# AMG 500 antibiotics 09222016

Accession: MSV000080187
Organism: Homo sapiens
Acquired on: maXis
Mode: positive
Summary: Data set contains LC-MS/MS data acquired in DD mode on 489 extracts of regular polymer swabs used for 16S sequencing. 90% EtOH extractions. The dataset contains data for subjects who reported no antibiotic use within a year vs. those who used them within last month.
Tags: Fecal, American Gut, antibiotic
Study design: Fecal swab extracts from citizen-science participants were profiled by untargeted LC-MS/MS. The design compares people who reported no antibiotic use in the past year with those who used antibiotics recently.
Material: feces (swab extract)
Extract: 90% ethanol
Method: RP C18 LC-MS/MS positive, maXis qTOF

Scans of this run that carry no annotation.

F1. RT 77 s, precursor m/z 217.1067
217.104 = 999, 126.095 = 221, 155.071 = 174, 180.140 = 171, 130.981 = 136, 179.114 = 117, 211.144 = 114, 134.988 = 107, 152.145 = 107, 157.086 = 107, 186.080 = 101, 194.949 = 82, 169.948 = 73, 125.965 = 70, 83.048 = 63, 174.038 = 60

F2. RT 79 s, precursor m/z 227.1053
227.106 = 999, 117.978 = 139, 145.932 = 115, 161.972 = 109, 135.946 = 103, 181.962 = 92, 204.970 = 90, 174.896 = 82, 114.978 = 80, 123.942 = 80, 153.957 = 73, 154.086 = 71, 202.969 = 71, 118.942 = 65, 126.958 = 61, 204.951 = 61, 181.032 = 55, 112.980 = 52, 185.969 = 50, 207.059 = 48, 161.012 = 38, 145.985 = 34

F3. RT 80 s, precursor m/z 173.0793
173.082 = 999, 119.951 = 191, 132.005 = 179, 149.961 = 179, 142.970 = 154, 84.955 = 142, 131.929 = 142, 122.021 = 129, 87.043 = 112, 90.905 = 112, 155.973 = 104, 83.085 = 100, 109.102 = 87, 144.994 = 62, 170.938 = 50

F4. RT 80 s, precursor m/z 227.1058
227.103 = 999, 136.952 = 199, 181.040 = 189, 204.964 = 182, 181.951 = 176, 179.024 = 146, 143.965 = 137, 161.065 = 130, 160.163 = 114, 217.055 = 114, 138.055 = 107, 97.969 = 104, 145.926 = 104, 163.030 = 104, 121.027 = 98, 135.944 = 98, 134.957 = 94, 183.077 = 91, 199.871 = 91, 207.054 = 88, 225.059 = 88, 162.010 = 85, 198.077 = 81, 153.953 = 75, 179.956 = 75, 129.943 = 72, 113.963 = 68, 161.967 = 65, 193.120 = 62, 155.843 = 52, 176.000 = 46, 207.032 = 36

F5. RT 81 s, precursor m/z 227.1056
227.103 = 999, 204.966 = 343, 202.974 = 224, 149.016 = 193, 155.977 = 185, 118.945 = 177, 189.046 = 174, 174.077 = 170, 163.943 = 143, 220.921 = 139, 109.099 = 135, 191.106 = 127, 161.974 = 120, 212.921 = 116, 175.989 = 112, 136.952 = 108, 184.972 = 108, 209.107 = 108, 157.001 = 104, 170.025 = 100, 116.972 = 96, 133.969 = 93, 207.058 = 93, 107.951 = 89, 135.941 = 81, 186.106 = 81, 117.969 = 62, 160.163 = 54, 184.946 = 54, 211.003 = 54

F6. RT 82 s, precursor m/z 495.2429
495.242 = 999, 437.238 = 229, 438.239 = 63, 364.085 = 40, 381.117 = 39, 219.032 = 37, 350.068 = 37, 208.060 = 33, 374.925 = 32, 295.313 = 27, 303.976 = 27, 306.043 = 27, 233.045 = 25, 261.147 = 25, 322.051 = 25, 263.946 = 25, 434.293 = 25, 374.169 = 24, 83.020 = 23, 155.048 = 23, 255.103 = 23, 141.965 = 23, 183.005 = 23, 134.973 = 22, 255.234 = 22, 349.233 = 22, 396.826 = 22, 452.131 = 22, 221.036 = 20, 297.006 = 20, 375.254 = 20, 422.304 = 20, 361.082 = 20, 476.810 = 20, 74.937 = 19, 179.010 = 19

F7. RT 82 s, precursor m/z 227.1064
227.105 = 999, 161.063 = 242, 123.085 = 222, 163.945 = 222, 181.946 = 192, 153.958 = 155, 126.044 = 146, 163.024 = 146, 181.165 = 142, 211.068 = 142, 174.986 = 138, 207.994 = 138, 181.978 = 125, 196.917 = 121, 118.884 = 109, 143.982 = 100, 114.971 = 92, 117.978 = 92, 167.112 = 88, 184.975 = 88, 208.071 = 67, 183.099 = 50

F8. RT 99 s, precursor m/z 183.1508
156.140 = 999, 159.970 = 678, 113.964 = 335, 183.150 = 327, 141.959 = 233, 97.968 = 214, 131.976 = 209, 177.980 = 143, 115.980 = 101, 85.065 = 72

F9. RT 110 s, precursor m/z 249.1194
249.119 = 999, 217.064 = 133, 227.106 = 130, 119.000 = 121, 133.068 = 118, 226.897 = 112, 133.974 = 109, 189.051 = 109, 195.099 = 106, 145.058 = 100, 161.069 = 97, 166.003 = 91, 226.946 = 91, 192.084 = 85, 222.117 = 85, 181.040 = 82, 147.111 = 79, 145.020 = 73, 197.226 = 73, 157.145 = 70, 224.037 = 64, 233.055 = 54

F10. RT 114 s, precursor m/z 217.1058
217.104 = 999, 105.046 = 252, 170.930 = 179, 188.980 = 179, 133.929 = 165, 215.091 = 150, 105.088 = 53

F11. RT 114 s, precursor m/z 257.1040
205.093 = 999, 207.055 = 715, 178.998 = 599, 148.045 = 526, 166.969 = 515, 249.040 = 452, 161.063 = 431, 174.073 = 431, 183.081 = 431, 74.928 = 410, 177.111 = 399, 138.033 = 389, 221.032 = 389, 139.033 = 379, 212.083 = 379, 155.992 = 368, 197.119 = 368, 111.078 = 357, 233.042 = 357, 235.099 = 347, 257.105 = 347, 252.965 = 336, 134.973 = 326, 238.152 = 305, 223.060 = 284, 204.950 = 273, 168.986 = 263, 251.077 = 242, 172.166 = 231, 176.984 = 221, 197.051 = 210, 239.146 = 200, 235.170 = 116

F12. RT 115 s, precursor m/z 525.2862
525.289 = 999, 202.993 = 44, 248.015 = 41, 77.037 = 34, 340.882 = 33, 438.119 = 33, 248.039 = 29, 463.370 = 28, 491.664 = 27, 438.777 = 27, 263.047 = 26, 236.979 = 25, 522.226 = 25, 439.942 = 23, 243.121 = 22, 293.075 = 22, 335.069 = 22, 249.107 = 22, 417.174 = 22, 219.032 = 20, 179.001 = 19, 362.871 = 19, 128.998 = 18, 171.055 = 18, 216.152 = 18, 226.870 = 18, 301.971 = 18, 523.275 = 18, 410.167 = 18, 414.982 = 18, 501.128 = 18, 175.008 = 17, 307.049 = 17, 307.080 = 17, 291.113 = 16, 449.168 = 16

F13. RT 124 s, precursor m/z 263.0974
212.083 = 999, 177.043 = 972, 203.088 = 917, 225.088 = 790, 168.055 = 600, 133.020 = 490, 181.038 = 436, 190.961 = 382, 139.053 = 327, 159.047 = 327, 183.078 = 327, 219.025 = 309, 103.046 = 300, 165.982 = 291, 116.024 = 282, 124.085 = 218, 221.010 = 209, 193.985 = 163

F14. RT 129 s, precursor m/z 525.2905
525.289 = 999, 523.277 = 9

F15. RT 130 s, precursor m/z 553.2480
553.247 = 999, 495.240 = 202, 496.244 = 59, 437.235 = 54, 438.246 = 19, 497.247 = 15, 180.015 = 14, 133.082 = 13, 538.276 = 13, 482.264 = 11, 220.057 = 11, 321.764 = 10, 386.862 = 9, 241.035 = 9, 355.385 = 9, 385.194 = 9, 303.063 = 9, 495.284 = 9, 367.685 = 9, 357.838 = 9, 482.979 = 8, 103.021 = 8, 176.005 = 8, 503.207 = 8, 515.263 = 8, 175.099 = 8, 249.061 = 8, 380.132 = 8, 551.236 = 8, 188.095 = 8, 477.240 = 8, 234.124 = 8, 467.301 = 8, 481.285 = 8, 520.532 = 8, 205.013 = 7

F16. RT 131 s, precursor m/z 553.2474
553.249 = 999, 495.244 = 212, 437.236 = 76, 496.244 = 60, 438.240 = 23, 459.282 = 15, 497.247 = 13, 551.216 = 11, 236.126 = 10, 513.156 = 10, 243.017 = 9, 178.115 = 9, 495.362 = 9, 343.699 = 8, 362.164 = 8, 497.979 = 8, 400.975 = 8, 495.171 = 8, 146.097 = 8, 134.088 = 7, 175.150 = 7, 432.934 = 7, 147.071 = 7, 205.227 = 7, 327.111 = 7, 388.877 = 7, 242.979 = 7, 302.869 = 7, 489.153 = 7, 166.005 = 7, 211.055 = 7, 218.037 = 7, 550.246 = 7, 163.031 = 7, 207.057 = 7, 221.088 = 7

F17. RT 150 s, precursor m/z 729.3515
729.352 = 999, 671.343 = 200, 672.348 = 42, 613.349 = 37, 673.350 = 30, 103.041 = 29, 614.341 = 19, 89.058 = 14, 221.136 = 14, 727.381 = 13, 726.377 = 12, 727.426 = 10, 481.251 = 10, 407.190 = 9, 663.354 = 9, 725.411 = 8, 525.321 = 7, 213.130 = 7, 412.052 = 7, 520.053 = 7, 262.053 = 7, 388.804 = 7, 444.120 = 7, 726.475 = 7, 104.049 = 7, 179.115 = 7, 333.997 = 7, 459.280 = 7, 238.127 = 6, 243.018 = 6, 319.148 = 6, 398.908 = 6, 121.044 = 6, 367.201 = 6, 674.128 = 6

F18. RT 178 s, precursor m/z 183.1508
156.141 = 999, 159.971 = 513, 113.967 = 278, 141.957 = 201, 166.014 = 173, 157.139 = 142, 177.989 = 135, 176.976 = 132, 97.969 = 114, 109.063 = 94, 129.072 = 90, 131.972 = 83, 164.147 = 83, 141.987 = 62, 116.011 = 45

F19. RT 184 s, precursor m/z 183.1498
156.137 = 999, 183.152 = 512, 131.973 = 332, 159.970 = 227, 115.978 = 182, 113.965 = 134, 97.971 = 122, 141.960 = 99, 141.069 = 91, 165.026 = 91, 154.132 = 85, 160.976 = 85, 109.053 = 83, 156.114 = 83, 100.076 = 78, 167.085 = 74, 165.163 = 64, 93.068 = 60, 132.082 = 54, 95.084 = 52, 155.976 = 52, 144.122 = 43, 150.000 = 43

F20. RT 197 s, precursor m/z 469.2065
467.228 = 999, 469.204 = 959, 407.206 = 322, 409.184 = 274, 147.119 = 240, 119.084 = 85, 105.069 = 71, 225.006 = 69, 408.203 = 56, 145.105 = 54, 205.159 = 51, 347.189 = 51, 410.173 = 42, 93.069 = 40, 131.088 = 38, 348.180 = 38, 349.177 = 34, 107.086 = 33, 115.054 = 31

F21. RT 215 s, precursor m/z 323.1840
323.186 = 999, 238.184 = 162, 303.235 = 136, 171.175 = 133, 263.167 = 127, 265.138 = 121, 99.082 = 118, 123.120 = 118, 163.149 = 118, 305.254 = 118, 124.125 = 115, 109.105 = 110, 107.085 = 107, 303.198 = 95, 321.093 = 95, 105.070 = 92, 264.158 = 90, 282.132 = 90, 91.054 = 87, 187.146 = 78, 279.153 = 78, 286.208 = 78, 163.104 = 72, 181.165 = 72, 189.165 = 66, 205.160 = 66, 254.092 = 66, 313.107 = 66, 252.188 = 61, 281.131 = 61, 259.172 = 58, 204.145 = 49

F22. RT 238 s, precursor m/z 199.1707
199.172 = 999, 95.086 = 148, 158.967 = 73

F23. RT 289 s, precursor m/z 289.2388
227.202 = 999, 270.280 = 391, 240.269 = 205, 228.207 = 166, 81.071 = 129, 85.104 = 113, 271.284 = 102, 95.088 = 95, 183.175 = 95, 91.057 = 87, 86.104 = 70, 89.063 = 62, 111.121 = 61, 97.099 = 52, 215.998 = 52, 82.076 = 46, 132.842 = 46, 248.885 = 41, 182.935 = 33

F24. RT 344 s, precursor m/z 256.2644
256.267 = 999, 88.078 = 114, 89.060 = 58, 198.136 = 58, 102.091 = 48, 241.192 = 46

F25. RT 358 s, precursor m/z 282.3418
282.342 = 999, 265.315 = 305, 97.123 = 217, 247.297 = 185, 81.087 = 164, 83.101 = 156, 111.144 = 150, 135.148 = 130, 114.116 = 124, 170.188 = 124, 156.173 = 97, 85.121 = 96, 95.104 = 95, 107.107 = 95, 142.153 = 91, 137.165 = 86, 209.116 = 80, 153.161 = 75, 151.178 = 69, 125.160 = 68, 149.164 = 66, 88.098 = 61, 125.123 = 61, 97.085 = 60, 84.101 = 59, 93.089 = 59, 223.202 = 56, 177.200 = 54, 198.230 = 54, 121.126 = 51, 196.252 = 50, 208.260 = 49, 100.095 = 46, 114.101 = 46, 85.081 = 45, 152.187 = 45

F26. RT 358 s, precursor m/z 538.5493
283.325 = 999, 284.329 = 154, 521.514 = 37, 89.079 = 35, 311.363 = 35, 133.115 = 35

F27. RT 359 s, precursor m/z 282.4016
95.126 = 999, 128.163 = 969, 125.148 = 804, 139.172 = 743, 149.196 = 699, 109.150 = 586, 81.105 = 496, 142.185 = 496, 93.110 = 481, 107.134 = 481, 97.108 = 466, 79.090 = 390, 80.093 = 383, 135.175 = 338, 94.117 = 330, 193.159 = 293, 82.110 = 278, 105.114 = 263, 86.093 = 255, 114.139 = 255, 153.195 = 248, 264.303 = 240, 111.129 = 210, 181.235 = 210, 87.079 = 195, 96.130 = 195

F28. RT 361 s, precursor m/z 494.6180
133.144 = 999, 89.099 = 666, 477.580 = 432, 95.126 = 205, 81.107 = 202, 239.255 = 144, 103.085 = 124, 284.331 = 108, 243.224 = 99, 283.305 = 89, 196.143 = 81, 109.147 = 78, 121.152 = 78, 221.235 = 77, 211.946 = 74, 177.182 = 73, 215.969 = 66, 227.203 = 65, 207.211 = 63, 276.145 = 61, 282.832 = 59, 151.158 = 55, 283.044 = 53, 357.250 = 53, 128.119 = 52, 282.948 = 50, 404.958 = 50, 197.968 = 49, 284.002 = 49

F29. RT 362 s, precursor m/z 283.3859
222.214 = 999, 252.234 = 694, 81.106 = 495, 215.201 = 471, 180.147 = 413, 200.166 = 388, 135.174 = 363, 241.729 = 330, 145.149 = 322, 161.172 = 322, 187.170 = 322, 207.176 = 314, 161.184 = 305, 231.221 = 305, 252.739 = 305, 87.080 = 289, 181.167 = 289, 203.250 = 264, 266.211 = 264, 271.231 = 256, 95.123 = 239, 109.150 = 239, 191.246 = 239, 216.211 = 223, 171.185 = 215, 219.188 = 206, 139.150 = 198, 199.193 = 190, 243.226 = 190, 243.885 = 190, 128.163 = 165, 243.115 = 165, 133.142 = 157, 243.792 = 157

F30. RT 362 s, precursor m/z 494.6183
89.098 = 999, 133.142 = 761, 477.584 = 288, 81.105 = 155, 177.187 = 141, 239.249 = 135, 95.124 = 107, 478.581 = 86, 131.128 = 71, 155.168 = 69, 124.132 = 66, 272.280 = 66, 221.232 = 59, 333.390 = 56, 134.149 = 54, 283.688 = 54, 470.872 = 49, 273.792 = 48, 383.715 = 47, 283.167 = 46, 355.122 = 46, 420.982 = 44, 105.113 = 43, 491.572 = 43, 282.978 = 42, 80.091 = 41, 151.158 = 41, 227.275 = 41, 282.794 = 41, 90.102 = 40, 127.157 = 38, 382.374 = 38, 309.342 = 37, 341.409 = 37

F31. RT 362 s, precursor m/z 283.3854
252.231 = 999, 222.212 = 411, 241.230 = 379, 215.202 = 289, 107.131 = 248, 207.183 = 206, 229.221 = 200, 214.154 = 182, 202.194 = 179, 81.109 = 143, 135.181 = 131, 150.199 = 125, 231.215 = 125, 216.207 = 122, 186.159 = 119, 94.114 = 116, 158.166 = 116, 140.105 = 113, 194.170 = 113, 214.185 = 113, 221.203 = 113, 264.240 = 113, 234.213 = 110, 263.893 = 110, 201.180 = 107, 200.170 = 104, 224.218 = 104, 244.214 = 104, 182.176 = 101, 243.725 = 101, 209.188 = 95, 221.889 = 95

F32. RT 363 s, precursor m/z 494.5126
283.325 = 999, 311.362 = 770, 89.079 = 239, 133.114 = 187, 284.331 = 175, 312.365 = 173, 177.151 = 98, 255.286 = 42, 87.064 = 37, 146.127 = 32

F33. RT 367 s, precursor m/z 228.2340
228.236 = 999, 95.082 = 68, 151.146 = 55, 157.096 = 44, 81.067 = 35

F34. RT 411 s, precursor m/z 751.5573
227.202 = 999, 199.171 = 927, 228.205 = 151, 200.174 = 96

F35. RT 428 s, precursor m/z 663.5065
227.203 = 999, 199.171 = 994, 255.234 = 244, 171.139 = 235, 228.206 = 141, 200.174 = 128, 339.328 = 100, 256.237 = 38

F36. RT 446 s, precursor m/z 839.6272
227.203 = 999, 837.683 = 164, 228.205 = 137, 199.170 = 112, 255.233 = 92, 171.139 = 32

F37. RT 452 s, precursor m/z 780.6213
780.621 = 999, 227.202 = 345, 228.204 = 51, 255.234 = 49, 171.139 = 43, 199.172 = 42, 311.295 = 41, 143.109 = 29, 283.266 = 24, 121.102 = 14, 81.074 = 12, 360.286 = 11, 225.185 = 11, 777.512 = 11, 271.222 = 10, 548.403 = 10

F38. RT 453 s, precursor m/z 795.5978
227.202 = 999, 228.205 = 138, 255.233 = 137, 199.170 = 122, 283.264 = 53, 256.237 = 33

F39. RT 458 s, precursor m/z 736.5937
736.594 = 999, 227.202 = 508, 283.264 = 167, 171.139 = 152, 228.206 = 80, 367.354 = 61, 284.270 = 48, 311.291 = 25, 199.173 = 25, 143.109 = 24, 172.142 = 23

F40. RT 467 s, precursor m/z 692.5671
692.568 = 999, 227.200 = 507, 311.297 = 72, 228.206 = 48, 143.105 = 37, 283.264 = 36, 552.529 = 34, 255.231 = 28, 367.365 = 24, 115.076 = 20, 553.533 = 20, 282.280 = 17, 368.367 = 17, 95.086 = 17, 313.277 = 16
